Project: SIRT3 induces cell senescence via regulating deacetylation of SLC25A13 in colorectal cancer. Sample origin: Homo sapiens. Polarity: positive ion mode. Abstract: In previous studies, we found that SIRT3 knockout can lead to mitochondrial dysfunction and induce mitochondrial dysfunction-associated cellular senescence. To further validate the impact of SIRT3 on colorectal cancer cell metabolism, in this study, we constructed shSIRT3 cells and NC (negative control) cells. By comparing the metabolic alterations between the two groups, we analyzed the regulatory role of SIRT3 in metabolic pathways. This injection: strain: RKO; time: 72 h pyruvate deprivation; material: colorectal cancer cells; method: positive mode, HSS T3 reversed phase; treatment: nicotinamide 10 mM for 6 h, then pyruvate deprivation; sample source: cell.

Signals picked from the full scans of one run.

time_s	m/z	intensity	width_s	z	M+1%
264	159.0645	3.2e5	133	-	-
265	97.0285	1.5e6	284	-	-
265	215.1380	5.7e5	12	-	-
266	113.0388	4.2e5	5	-	-
266	95.0241	4.1e5	18	-	-
267	156.1377	1.1e6	17	-	-
267	176.0368	1.0e6	25	-	-
267	542.0551	7.7e5	12	1	44
267	281.0789	6.3e5	9	-	-
267	113.0301	5.0e5	20	-	-
267	424.0998	3.5e5	10	-	-
268	489.1441	2.6e6	12	1	20
268	113.0305	4.8e5	16	-	-
268	329.0274	3.9e5	17	-	-
269	96.0081	1.5e6	16	-	-
269	131.0334	5.8e5	381	-	-
269	114.0314	5.8e5	15	-	-
270	343.9920	2.0e6	20	-	-
270	511.1261	1.2e6	12	-	-
270	283.0312	7.6e5	18	-	-
270	578.0313	3.3e5	12	1	56
270	260.1592	3.2e5	14	-	-
271	133.0490	1.1e6	56	-	-
272	99.0553	3.6e5	225	-	-
273	288.2015	4.8e5	11	-	-
273	241.1534	4.4e5	87	-	-
273	141.0540	3.8e5	251	-	-
275	322.0752	9.3e5	13	-	-
275	88.0234	3.3e5	21	-	-
277	322.1051	3.5e5	11	-	-
278	338.0997	3.6e5	17	-	-
280	140.0700	7.4e5	19	-	-
280	88.0233	3.3e5	7	-	-
285	240.1079	8.2e5	10	-	-
286	125.0957	4.8e5	254	-	-
287	215.1130	3.2e5	13	-	-
289	143.0333	3.0e6	155	-	-
289	110.0599	1.9e6	292	-	-
289	130.0858	1.9e6	283	-	-
289	124.0390	1.9e6	116	-	-
289	129.0542	1.3e6	284	-	-
289	102.9703	9.9e5	135	-	-
289	163.9395	9.5e5	192	-	-
289	154.0856	4.8e5	251	-	-
289	120.9805	4.7e5	76	-	-
290	102.0550	3.9e6	117	-	-
290	103.0390	3.0e6	257	-	-
290	140.0699	6.4e5	10	-	-
290	171.1008	3.6e5	106	-	-
291	167.0692	3.6e5	20	-	-
293	108.0443	1.3e6	241	-	-
294	188.0534	5.5e5	14	-	-
294	88.0233	3.5e5	9	-	-
297	84.9599	7.7e5	229	-	-
297	97.0077	3.5e5	235	-	-
298	163.0594	5.7e5	83	-	-
300	192.0858	1.7e6	18	-	-
300	230.1853	4.5e5	16	-	-
300	164.0559	4.0e5	15	-	-
300	214.0674	4.0e5	8	-	-
301	185.0412	4.4e5	11	-	-
302	118.0496	6.3e5	260	-	-
304	140.0700	6.8e5	14	-	-
307	320.0894	1.8e6	9	1	13
308	88.0233	3.6e5	23	-	-
309	258.0530	9.3e5	8	-	-
309	276.0634	3.9e5	7	-	-
309	185.0913	3.4e5	93	-	-
309	228.0967	3.3e5	10	-	-
312	113.0959	4.2e5	254	-	-
314	308.0853	4.6e5	9	-	-
315	314.1217	5.8e5	30	-	-
316	267.1437	1.1e6	15	-	-
319	196.0020	3.6e5	116	-	-
322	221.0910	6.0e5	11	-	-
322	181.9500	4.9e5	104	-	-
323	135.9448	2.3e6	214	-	-
323	153.9552	1.5e6	218	-	-
324	140.0700	6.6e5	37	-	-
325	348.0686	6.5e5	32	-	-
327	238.0923	7.1e5	12	-	-
332	115.0751	5.1e5	16	-	-
335	294.1532	1.3e6	49	-	-
336	276.1428	4.2e5	51	-	-
337	115.0750	4.8e5	4	-	-
337	125.9859	3.4e5	173	-	-
338	332.5601	2.1e6	19	2	22
339	362.1538	4.0e5	13	-	-
340	664.1129	3.8e5	22	-	-
341	132.1014	2.7e6	11	-	-
341	88.0233	3.4e5	6	-	-
342	182.9844	3.5e6	4	-	-
342	192.9785	6.1e5	5	-	-
342	201.0723	5.3e5	6	-	-
342	149.9397	4.1e5	4	-	-
342	157.9732	4.0e5	5	-	-
342	139.9627	3.9e5	9	-	-
344	87.0807	3.0e6	122	-	-
344	180.1011	4.5e5	37	-	-
347	140.0699	6.6e5	7	-	-
347	79.0182	5.8e5	74	-	-
349	124.0389	1.6e6	4	-	-
350	334.5428	6.0e5	4	-	-
352	152.0560	4.0e6	7	-	-
353	115.0750	5.4e5	5	-	-
353	132.1014	2.4e6	12	-	-
353	351.5258	3.8e5	8	-	-
354	335.0407	4.5e5	29	-	-
354	369.3496	3.2e5	135	-	-
355	216.0857	7.2e5	13	-	-
356	152.0560	5.3e6	5	-	-
357	307.0964	1.7e6	7	-	-
357	307.1108	4.1e5	9	-	-
358	334.0410	1.7e6	22	-	-
358	307.0673	1.6e6	18	-	-
358	275.5658	1.4e6	13	2	20
358	298.5687	1.0e6	13	-	-
358	269.5655	5.8e5	8	-	-
359	667.0738	6.3e5	21	-	-
359	339.0548	5.6e5	14	-	-
360	258.1072	9.9e5	29	-	-
360	639.6119	9.4e5	9	2	45
360	311.5424	8.0e5	17	2	35
360	129.1270	5.1e5	295	-	-
360	538.1248	4.2e5	11	-	-
360	355.0723	4.1e5	11	-	-
361	484.1143	2.1e6	14	1	23
361	264.1429	2.1e6	28	-	-
361	333.5372	1.3e6	17	-	-
361	326.0551	9.5e5	18	-	-
361	666.0668	7.0e5	15	-	-
361	246.1323	6.0e5	27	-	-
361	76.7698	5.9e5	14	-	-
361	105.0698	5.5e5	253	-	-
361	218.1127	4.7e5	10	-	-
361	311.1224	3.7e5	13	-	-
361	366.1312	3.4e5	12	-	-
361	364.1151	3.2e5	7	-	-
361	307.5645	3.2e5	14	-	-
363	140.0700	6.2e5	19	-	-
363	188.1273	3.6e5	10	-	-
363	225.1838	3.3e5	6	-	-
364	87.0807	2.8e6	11	-	-
364	385.1268	4.1e5	25	-	-
365	635.1380	5.7e5	31	-	-
365	298.1128	3.6e5	13	-	-
365	193.1076	3.4e5	8	-	-
366	81.0702	5.0e6	9	-	-
368	88.0233	3.6e5	11	-	-
371	115.0750	5.6e5	10	-	-
372	100.1121	4.9e5	13	-	-
372	84.0784	3.5e5	16	-	-
376	172.0960	6.7e5	39	-	-
379	126.0546	2.0e6	151	-	-
379	140.0698	5.6e5	14	-	-
380	99.0441	2.1e6	42	-	-
380	115.0750	4.9e5	8	-	-
380	269.2097	3.8e5	254	-	-
381	131.9738	3.9e6	4	-	-
381	108.9582	2.2e6	4	-	-
381	139.9627	2.0e6	4	-	-
381	107.9503	1.9e6	250	-	-
381	116.9717	1.8e6	28	-	-
381	104.1070	1.7e6	4	-	-
381	148.9764	1.6e6	117	-	-
381	334.0411	1.6e6	4	2	35
381	200.9714	1.5e6	5	-	-
381	192.9786	1.5e6	4	-	-
381	125.9606	1.5e6	117	-	-
381	180.9890	1.4e6	4	-	-
381	223.9873	1.3e6	4	-	-
381	130.9660	1.3e6	111	-	-
381	97.9688	1.2e6	4	-	-
381	186.9801	1.2e6	25	-	-
381	157.9732	1.2e6	4	-	-
381	149.9397	1.0e6	4	-	-
381	202.0151	1.0e6	3	-	-
381	111.9682	1.0e6	4	-	-
381	88.9526	8.9e5	4	-	-
381	164.9474	8.5e5	4	-	-
381	89.9400	7.4e5	25	-	-
381	142.9584	6.9e5	3	-	-
381	131.9293	6.4e5	4	-	-
381	140.9611	6.3e5	4	-	-
381	100.9319	5.9e5	3	-	-
381	172.9556	5.5e5	5	-	-
381	146.9369	5.1e5	3	-	-
381	160.9689	4.8e5	3	-	-
381	190.9993	4.3e5	3	-	-
381	117.9454	4.3e5	6	-	-
381	155.9739	4.3e5	4	-	-
381	187.9631	4.1e5	3	-	-
381	308.8984	3.5e5	5	-	-
381	128.0189	3.4e5	5	-	-
381	134.9573	3.3e5	4	-	-
381	163.9642	3.2e5	6	-	-
382	171.9922	3.4e5	115	-	-
385	115.0750	5.1e5	17	-	-
386	113.0595	7.3e5	57	-	-
387	265.2512	3.4e5	171	-	-
390	223.0926	1.4e6	14	-	-
390	167.0808	4.1e5	45	-	-
392	145.1217	4.2e5	248	-	-
396	102.0550	3.5e6	136	1	5
396	124.0389	1.9e6	136	-	-
396	95.0856	1.4e6	117	-	-
396	140.0700	7.4e5	49	-	-
396	177.9915	5.0e5	116	-	-
396	155.1059	4.3e5	113	-	-
401	153.0593	1.1e6	13	-	-
401	102.0994	4.8e5	248	-	-
403	115.0388	4.3e6	33	-	-
403	135.9448	2.3e6	127	-	-
403	180.0647	7.1e5	348	-	-
403	171.1008	3.5e5	101	-	-
404	115.0751	6.1e5	15	-	-
407	287.2201	3.6e5	113	-	-
407	112.0504	3.7e6	14	1	5
407	220.0628	5.4e5	24	-	-
408	515.2073	3.3e5	10	-	-
409	258.1072	2.8e6	13	1	12
410	98.0965	1.5e6	261	-	-
410	103.1117	5.8e5	93	-	-
410	138.1352	3.9e5	119	-	-
412	111.0803	4.2e5	251	-	-
413	219.1733	4.1e5	121	-	-
414	123.1165	3.4e5	253	-	-
416	127.1114	7.9e5	388	-	-
417	123.0801	3.4e5	254	-	-
418	85.0286	2.5e6	127	-	-
418	323.0622	4.7e5	26	-	-
419	193.0672	2.1e6	13	2	14
419	170.0645	6.6e5	16	2	22
420	114.0660	3.3e6	517	-	-
421	117.0908	1.0e6	308	-	-
421	198.0865	3.2e5	13	-	-
422	279.1577	9.6e5	385	-	-
422	385.1267	8.3e5	13	-	-
422	116.1068	7.4e5	255	-	-
422	445.1178	4.3e5	134	-	-
422	88.0232	3.5e5	6	-	-
422	201.0646	3.4e5	10	-	-
423	111.1167	1.1e6	349	-	-
431	100.0838	9.6e5	347	-	-
432	121.1220	1.6e6	197	-	-
432	221.1525	6.8e5	256	1	14
433	188.1272	3.5e5	29	-	-
433	199.1683	1.7e6	392	-	-
433	97.1013	9.5e5	349	-	-
433	140.0699	6.1e5	28	-	-
433	331.2825	3.9e5	182	-	-
433	239.1013	3.4e5	14	-	-
435	251.0626	4.1e5	14	-	-
436	151.0608	6.9e5	42	-	-
439	143.0333	2.6e6	131	-	-
439	113.0594	6.4e5	4	-	-
439	115.0750	5.8e5	6	-	-
439	271.2254	4.4e5	255	-	-
441	115.0364	6.9e5	21	-	-
442	91.0575	1.1e6	276	-	-
443	79.0546	1.4e6	382	-	-
443	161.9688	5.9e5	113	-	-
444	371.0993	9.0e5	256	-	-
446	115.0750	4.6e5	7	-	-
447	104.1069	1.8e6	28	-	-
448	87.0807	3.6e6	114	-	-
448	137.1319	3.0e6	346	-	-
448	103.0753	1.8e6	190	-	-
448	223.0626	1.6e6	254	-	-
448	297.0809	5.6e5	88	-	-
449	119.0853	7.0e5	297	-	-
451	137.0703	9.9e5	17	-	-
452	109.1011	1.4e6	388	-	-
452	83.0494	6.8e5	295	-	-
452	113.0595	6.4e5	17	-	-
454	99.0441	2.1e6	99	-	-
455	135.0799	5.7e5	297	-	-
455	115.0750	5.4e5	16	-	-
456	85.0650	1.8e6	117	-	-
456	91.0391	8.7e5	207	-	-
456	216.0621	3.2e5	21	-	-
457	101.0597	1.8e6	387	-	-
457	139.0384	6.5e5	45	-	-
458	118.9423	2.5e6	4	-	-
458	136.9526	2.1e6	4	-	-
458	131.9737	1.9e6	4	-	-
458	139.9626	1.0e6	4	-	-
458	149.9397	7.9e5	4	-	-
458	131.9293	6.7e5	4	-	-
458	97.9687	6.4e5	4	-	-
458	180.9889	6.3e5	4	-	-
458	192.9785	5.8e5	4	-	-
458	157.9732	5.3e5	4	-	-
458	111.9682	5.0e5	4	-	-
458	202.0151	4.8e5	5	-	-
458	193.9291	4.3e5	5	-	-
458	172.9556	4.2e5	4	-	-
458	211.9395	3.4e5	7	-	-
459	366.1310	8.0e5	14	-	-
460	132.0762	3.7e6	13	-	-
460	98.9842	3.5e6	33	-	-
463	83.0858	8.8e5	255	-	-
464	160.0749	1.0e6	16	-	-
465	153.1267	6.6e5	389	-	-
467	143.1061	4.3e5	253	-	-
467	380.1102	4.1e5	15	-	-
468	160.1073	1.9e6	26	1	10
470	142.0969	8.0e5	17	-	-
471	102.0913	4.9e6	259	-	-
471	97.0649	7.8e5	386	-	-
471	143.0809	5.1e5	31	-	-
471	175.9759	4.1e5	110	-	-
472	146.9607	7.5e5	208	-	-
472	113.0595	6.9e5	22	-	-
472	115.0751	5.2e5	22	-	-
472	164.0335	3.7e5	119	-	-
474	219.0178	6.3e5	86	-	-
477	158.9606	4.3e6	121	-	-
477	128.9503	2.1e6	117	-	-
477	201.0073	1.8e6	100	-	-
477	186.9554	1.7e6	20	-	-
477	283.2617	1.3e6	384	-	-
477	176.9711	9.9e5	247	-	-
477	405.0074	7.9e5	4	-	-
477	608.0857	7.0e5	4	-	-
477	185.9838	3.4e5	48	-	-
478	118.9423	2.2e6	3	-	-
478	223.9873	1.1e6	3	-	-
478	139.9626	8.6e5	3	-	-
478	180.9890	5.0e5	3	-	-
479	307.0817	4.6e6	4	2	26
479	393.6156	2.6e6	3	-	-
479	270.0836	1.9e6	3	-	-
479	371.6025	1.5e6	4	-	-
479	164.0559	1.4e6	5	-	-
479	251.6153	1.4e6	3	-	-
479	323.0678	1.4e6	4	-	-
479	342.1025	1.2e6	3	-	-
479	335.0945	1.1e6	4	-	-
479	364.1152	9.7e5	4	-	-
479	128.0450	6.4e5	5	-	-
479	364.0630	6.2e5	3	-	-
479	239.1477	4.3e5	34	-	-
479	155.0808	3.8e5	19	-	-
480	536.1823	5.2e6	3	1	21
480	153.0531	4.8e6	4	-	-
480	521.1715	4.6e6	3	-	-
480	281.0978	4.6e6	3	-	-
480	373.1025	4.6e6	3	2	24
480	304.1487	4.6e6	4	-	-
480	135.0296	4.4e6	3	-	-
480	249.0622	3.6e6	4	-	-
480	388.1075	3.3e6	3	2	38
480	110.0348	3.2e6	3	-	-
480	222.1114	2.9e6	4	1	12
480	262.1637	2.9e6	3	-	-
480	253.0918	2.5e6	3	-	-
480	119.0350	2.5e6	3	-	-
480	348.0686	2.5e6	4	-	-
480	612.1243	2.3e6	3	-	-
480	243.1078	2.2e6	3	-	-
480	308.0895	2.2e6	5	-	-
480	520.1875	2.1e6	3	-	-
480	342.1641	1.9e6	3	-	-
480	401.2125	1.8e6	3	-	-
480	378.0790	1.8e6	3	-	-
480	325.1237	1.7e6	3	-	-
480	263.0948	1.7e6	3	-	-
480	236.0727	1.6e6	4	-	-
480	371.1906	1.6e6	3	-	-
480	108.0807	1.5e6	3	-	-
480	245.6278	1.5e6	3	-	-
480	218.1376	1.4e6	3	-	-
480	355.0921	1.4e6	5	-	-
480	182.0804	1.4e6	5	-	-
480	413.0855	1.3e6	5	2	36
480	150.0577	1.3e6	5	-	-
480	448.1095	1.3e6	3	-	-
480	376.1009	1.3e6	4	-	-
480	167.1172	1.2e6	4	-	-
480	588.1874	1.2e6	4	-	-
480	492.1192	1.2e6	4	-	-
480	341.1799	1.1e6	3	-	-
480	309.0937	1.1e6	3	-	-
480	314.1697	1.1e6	4	-	-
480	213.1223	1.1e6	7	-	-
480	373.2062	1.1e6	4	-	-
480	314.0897	1.1e6	3	-	-
480	330.0581	1.1e6	3	-	-
480	383.1298	1.1e6	3	-	-
480	380.1102	1.1e6	5	-	-
480	211.1068	1.1e6	4	-	-
480	399.1854	1.0e6	3	-	-
480	385.1698	1.0e6	3	-	-
480	150.0543	1.0e6	5	-	-
480	207.6383	1.0e6	3	-	-
480	745.1975	9.3e5	3	-	-
480	199.1068	9.3e5	3	-	-
480	357.2112	9.2e5	5	-	-
480	288.1543	9.1e5	3	-	-
